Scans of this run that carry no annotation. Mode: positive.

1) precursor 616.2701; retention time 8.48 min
**ABUNDANT (above 25% of base peak)** 236.148 470.346 488.356
**LESS ABUNDANT (5-25%)** 125.014 156.101 227.164 312.217 452.334 500.358 518.368 542.353 544.402 557.158 562.401 598.376
**LOW ABUNDANCE (below 5%)** 149.095 466.350 598.257

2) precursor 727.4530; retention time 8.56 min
**ABUNDANT (above 25% of base peak)** 695.424 727.457
**LESS ABUNDANT (5-25%)** 405.272 512.336 513.338 677.415
**LOW ABUNDANCE (below 5%)** 184.073 349.257 387.262 530.343 531.342 659.395 707.018

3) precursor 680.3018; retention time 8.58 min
**ABUNDANT (above 25% of base peak)** 156.101 310.200 516.366 534.377 552.388 680.295
**LESS ABUNDANT (5-25%)** 184.073 196.134 236.166 264.195 282.205 322.233 410.119 438.113 460.340 478.353 606.260 662.282

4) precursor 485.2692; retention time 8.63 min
**ABUNDANT (above 25% of base peak)** 285.241 286.245
**LESS ABUNDANT (5-25%)** 139.015 213.051
**LOW ABUNDANCE (below 5%)** 177.030 201.034 405.238

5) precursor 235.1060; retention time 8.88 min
**ABUNDANT (above 25% of base peak)** 151.039 235.105
**LESS ABUNDANT (5-25%)** 111.053
**LOW ABUNDANCE (below 5%)** 152.042

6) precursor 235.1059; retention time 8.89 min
**ABUNDANT (above 25% of base peak)** 151.039 235.105
**LESS ABUNDANT (5-25%)** 111.053
**LOW ABUNDANCE (below 5%)** 152.042

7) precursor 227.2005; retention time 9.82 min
**ABUNDANT (above 25% of base peak)** 227.200
**LOW ABUNDANCE (below 5%)** 95.085

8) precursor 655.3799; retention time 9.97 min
**ABUNDANT (above 25% of base peak)** 455.163 575.410 655.377
**LESS ABUNDANT (5-25%)** 323.086 367.111 411.137 456.167 513.374 576.414 637.366
**LOW ABUNDANCE (below 5%)** 184.073 487.359 514.376 531.384 549.316 557.400 575.523 638.369

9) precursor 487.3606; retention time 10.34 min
**ABUNDANT (above 25% of base peak)** 487.354
**LOW ABUNDANCE (below 5%)** 125.000 470.436

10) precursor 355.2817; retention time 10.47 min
**ABUNDANT (above 25% of base peak)** 355.280
**LESS ABUNDANT (5-25%)** 355.245

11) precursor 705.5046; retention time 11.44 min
**ABUNDANT (above 25% of base peak)** 279.060 355.281 399.307 523.298 705.496
**LESS ABUNDANT (5-25%)** 146.981 235.034 323.086 337.269 429.316 435.246 443.334 453.219 457.345 479.270
**LOW ABUNDANCE (below 5%)** 327.078 391.222 417.236

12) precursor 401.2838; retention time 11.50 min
**ABUNDANT (above 25% of base peak)** 401.281
**LESS ABUNDANT (5-25%)** 201.110 261.126
**LOW ABUNDANCE (below 5%)** 65.081 84.063 99.885 130.954 263.142 289.154 299.175 303.171 303.199 312.298 317.188 330.869 339.209 385.249 398.298

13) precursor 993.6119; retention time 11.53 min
**ABUNDANT (above 25% of base peak)** 993.609
**LESS ABUNDANT (5-25%)** 313.237 481.274 535.319 681.371 735.417
**LOW ABUNDANCE (below 5%)** 67.998 104.116 150.102 150.928 171.879 242.089 258.970 297.312 548.298 828.920 881.469 888.558

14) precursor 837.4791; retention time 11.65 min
**ABUNDANT (above 25% of base peak)** 373.234 611.462
**LESS ABUNDANT (5-25%)** 230.993 249.003 299.197 313.273 323.085 335.253 353.265 367.111 443.333 487.356 531.381
**LOW ABUNDANCE (below 5%)** 279.061 341.048 355.222 399.305 575.407

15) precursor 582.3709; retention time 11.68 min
**ABUNDANT (above 25% of base peak)** 467.232 537.310
**LESS ABUNDANT (5-25%)** 397.155
**LOW ABUNDANCE (below 5%)** 327.077

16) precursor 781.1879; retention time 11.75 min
**ABUNDANT (above 25% of base peak)** 227.200 228.203
**LESS ABUNDANT (5-25%)** 229.205
**LOW ABUNDANCE (below 5%)** 59.976 118.096 138.982 140.156 160.804 164.198 182.835 252.059 310.946 347.029 417.159 452.403 507.340 640.515 650.610

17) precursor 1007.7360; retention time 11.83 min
**ABUNDANT (above 25% of base peak)** 1007.731
**LOW ABUNDANCE (below 5%)** 61.016 73.893 222.244 248.728 291.183 324.795 377.322 499.660 858.906

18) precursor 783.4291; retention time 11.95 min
**ABUNDANT (above 25% of base peak)** 555.218 783.426
**LESS ABUNDANT (5-25%)** 270.984 273.179 556.222
**LOW ABUNDANCE (below 5%)** 288.996 329.026

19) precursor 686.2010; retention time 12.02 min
**ABUNDANT (above 25% of base peak)** 91.057 167.055 239.094 357.066 359.027 360.027 361.025
**LESS ABUNDANT (5-25%)** 114.073 149.044 225.042 240.095 241.091 299.060 301.058 355.068 356.069 420.993 431.084

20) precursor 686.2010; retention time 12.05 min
**ABUNDANT (above 25% of base peak)** 91.057 167.055 239.095 357.067 359.028 360.027 361.025
**LESS ABUNDANT (5-25%)** 114.073 221.084 225.043 227.040 240.095 241.092 285.009 299.062 301.060 355.068 431.085

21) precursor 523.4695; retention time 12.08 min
**ABUNDANT (above 25% of base peak)** 523.467
**LESS ABUNDANT (5-25%)** 443.333
**LOW ABUNDANCE (below 5%)** 66.030 77.946 81.915 89.060 157.123 183.161 214.867 241.028 248.253

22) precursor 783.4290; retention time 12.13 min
**ABUNDANT (above 25% of base peak)** 555.219 556.222 783.426
**LESS ABUNDANT (5-25%)** 270.985 273.179 329.026 557.219
**LOW ABUNDANCE (below 5%)** 288.995

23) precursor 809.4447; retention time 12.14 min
**ABUNDANT (above 25% of base peak)** 555.218 581.234 809.440
**LESS ABUNDANT (5-25%)** 270.985 273.178 299.195 329.027
**LOW ABUNDANCE (below 5%)** 288.994 323.084 556.221 582.239

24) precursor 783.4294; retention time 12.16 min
**ABUNDANT (above 25% of base peak)** 555.218 556.222 783.426
**LESS ABUNDANT (5-25%)** 270.985 273.179 329.026 557.220
**LOW ABUNDANCE (below 5%)** 288.995

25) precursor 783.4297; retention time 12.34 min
**ABUNDANT (above 25% of base peak)** 555.218 783.426
**LESS ABUNDANT (5-25%)** 270.985 273.179 329.026 556.222
**LOW ABUNDANCE (below 5%)** 288.995

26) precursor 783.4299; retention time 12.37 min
**ABUNDANT (above 25% of base peak)** 555.218 783.425
**LESS ABUNDANT (5-25%)** 270.984 273.179 329.026 556.221
**LOW ABUNDANCE (below 5%)** 288.995

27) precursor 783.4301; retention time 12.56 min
**ABUNDANT (above 25% of base peak)** 555.219 783.426
**LESS ABUNDANT (5-25%)** 270.985 273.179 556.223
**LOW ABUNDANCE (below 5%)** 227.200 288.997 329.025

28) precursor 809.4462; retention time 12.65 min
**ABUNDANT (above 25% of base peak)** 555.219 581.234 809.441
**LESS ABUNDANT (5-25%)** 270.985 273.179 299.195 329.026 556.222
**LOW ABUNDANCE (below 5%)** 288.993 453.275 582.225

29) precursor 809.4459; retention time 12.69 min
**ABUNDANT (above 25% of base peak)** 555.219 581.234 809.441
**LESS ABUNDANT (5-25%)** 270.985 273.180 288.996 299.195 329.026 556.222 582.237
**LOW ABUNDANCE (below 5%)** 230.993

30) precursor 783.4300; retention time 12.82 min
**ABUNDANT (above 25% of base peak)** 555.218 783.425
**LESS ABUNDANT (5-25%)** 270.984 273.179 285.241 286.242
**LOW ABUNDANCE (below 5%)** 307.262 309.275 310.279 311.256 312.259 329.025 453.276 733.795

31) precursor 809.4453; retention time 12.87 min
**ABUNDANT (above 25% of base peak)** 555.219 581.234 809.440
**LESS ABUNDANT (5-25%)** 270.985 273.181 299.195 329.027
**LOW ABUNDANCE (below 5%)** 71.894 85.887 102.114 197.218 234.007 288.998 556.222 784.884

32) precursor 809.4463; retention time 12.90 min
**ABUNDANT (above 25% of base peak)** 555.219 581.234 809.441
**LESS ABUNDANT (5-25%)** 270.984 273.179 299.195 329.027
**LOW ABUNDANCE (below 5%)** 72.039 100.019 121.908 230.992 288.994 303.249 458.846 461.977 521.707 723.892

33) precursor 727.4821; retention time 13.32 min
**ABUNDANT (above 25% of base peak)** 727.479
**LOW ABUNDANCE (below 5%)** 727.591 727.639

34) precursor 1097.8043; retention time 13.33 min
**ABUNDANT (above 25% of base peak)** 1097.800
**LOW ABUNDANCE (below 5%)** 65.902 127.122 175.189 296.896 300.267 332.841 346.130 439.204 473.264 496.987 662.720 678.295 689.921 708.138 890.014 1032.866 1078.236

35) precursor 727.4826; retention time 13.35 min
**ABUNDANT (above 25% of base peak)** 727.480
**LOW ABUNDANCE (below 5%)** 727.640

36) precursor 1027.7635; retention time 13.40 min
**ABUNDANT (above 25% of base peak)** 1027.756
**LOW ABUNDANCE (below 5%)** 61.963 64.896 88.918 95.076 119.025 119.881 388.013 426.670 428.143 558.598 741.358 746.409

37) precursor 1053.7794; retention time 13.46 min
**ABUNDANT (above 25% of base peak)** 1053.774
**LOW ABUNDANCE (below 5%)** 72.946 165.067 231.119 268.282 277.162 311.284 364.326 581.069 783.342 796.162 846.537

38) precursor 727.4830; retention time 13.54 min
**ABUNDANT (above 25% of base peak)** 727.479
**LOW ABUNDANCE (below 5%)** 641.369

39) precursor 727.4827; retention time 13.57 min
**ABUNDANT (above 25% of base peak)** 727.480
**LOW ABUNDANCE (below 5%)** 641.367

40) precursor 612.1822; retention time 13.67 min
**ABUNDANT (above 25% of base peak)** 91.057 167.055 239.094 299.061 301.058 355.069 356.070 357.067
**LESS ABUNDANT (5-25%)** 114.073 240.095 241.091 285.008 287.010 300.061 303.019 373.077 375.077 420.992

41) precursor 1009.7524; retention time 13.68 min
**ABUNDANT (above 25% of base peak)** 1009.747
**LOW ABUNDANCE (below 5%)** 58.954 61.085 182.841 196.020 227.143 274.268 334.244 371.065 410.993 571.687 588.836 590.548 631.152 658.371 757.012 779.245 958.267

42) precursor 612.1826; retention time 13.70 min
**ABUNDANT (above 25% of base peak)** 91.057 167.055 239.094 241.091 299.061 301.058 355.069 356.070 357.067
**LESS ABUNDANT (5-25%)** 114.073 240.096 285.008 287.011 300.060 303.019 373.078 375.077 420.994

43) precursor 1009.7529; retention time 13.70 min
**ABUNDANT (above 25% of base peak)** 1009.748
**LOW ABUNDANCE (below 5%)** 57.026 57.030 61.067 136.976 149.992 158.846 213.169 347.705 372.893 388.938 587.929 602.229 875.976 953.408 959.616

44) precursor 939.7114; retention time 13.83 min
**ABUNDANT (above 25% of base peak)** 939.707
**LOW ABUNDANCE (below 5%)** 87.052 110.077 122.917 152.094 153.876 178.105 204.994 227.950 231.084 250.019 315.068 432.050 434.820 602.978

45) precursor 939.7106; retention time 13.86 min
**ABUNDANT (above 25% of base peak)** 939.707
**LOW ABUNDANCE (below 5%)** 64.918 68.049 103.925 119.881 171.797 325.693 328.782 391.983 418.777 489.576 533.684 552.740 638.841 702.915 760.837 787.301 838.030

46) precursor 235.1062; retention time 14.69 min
**ABUNDANT (above 25% of base peak)** 151.038 235.105
**LESS ABUNDANT (5-25%)** 111.053 179.106 217.121
**LOW ABUNDANCE (below 5%)** 133.101 151.074 161.095 175.075 175.111 175.148 179.069 189.090 189.127 193.121 207.053 207.101 217.085

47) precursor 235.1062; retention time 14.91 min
**ABUNDANT (above 25% of base peak)** 151.038 235.106
**LESS ABUNDANT (5-25%)** 111.053 175.111 217.121
**LOW ABUNDANCE (below 5%)** 161.096 161.132 171.117 175.075 179.106 189.091 189.127 193.085 193.123 203.070 207.053 207.101 217.085

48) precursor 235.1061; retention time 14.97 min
**ABUNDANT (above 25% of base peak)** 151.039 235.107
**LESS ABUNDANT (5-25%)** 111.053 175.111 217.122
**LOW ABUNDANCE (below 5%)** 119.085 147.080 151.076 161.097 173.134 175.075 179.105 189.091 189.127 193.123 203.071 207.055 217.087

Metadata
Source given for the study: environmental samples
MS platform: LTQ Orbitrap Elite
Preparation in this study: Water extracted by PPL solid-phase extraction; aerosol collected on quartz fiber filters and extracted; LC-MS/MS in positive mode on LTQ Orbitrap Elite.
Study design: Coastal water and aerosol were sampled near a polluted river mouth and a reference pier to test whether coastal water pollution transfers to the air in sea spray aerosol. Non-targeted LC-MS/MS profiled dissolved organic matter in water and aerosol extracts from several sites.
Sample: setting: surf zone; latitude and longitude as deposited: 32.87 N, 117.26 W; method: LC-MS/MS positive mode, LTQ Orbitrap Elite; extract: PPL solid-phase extraction; material: seawater or river water
Title: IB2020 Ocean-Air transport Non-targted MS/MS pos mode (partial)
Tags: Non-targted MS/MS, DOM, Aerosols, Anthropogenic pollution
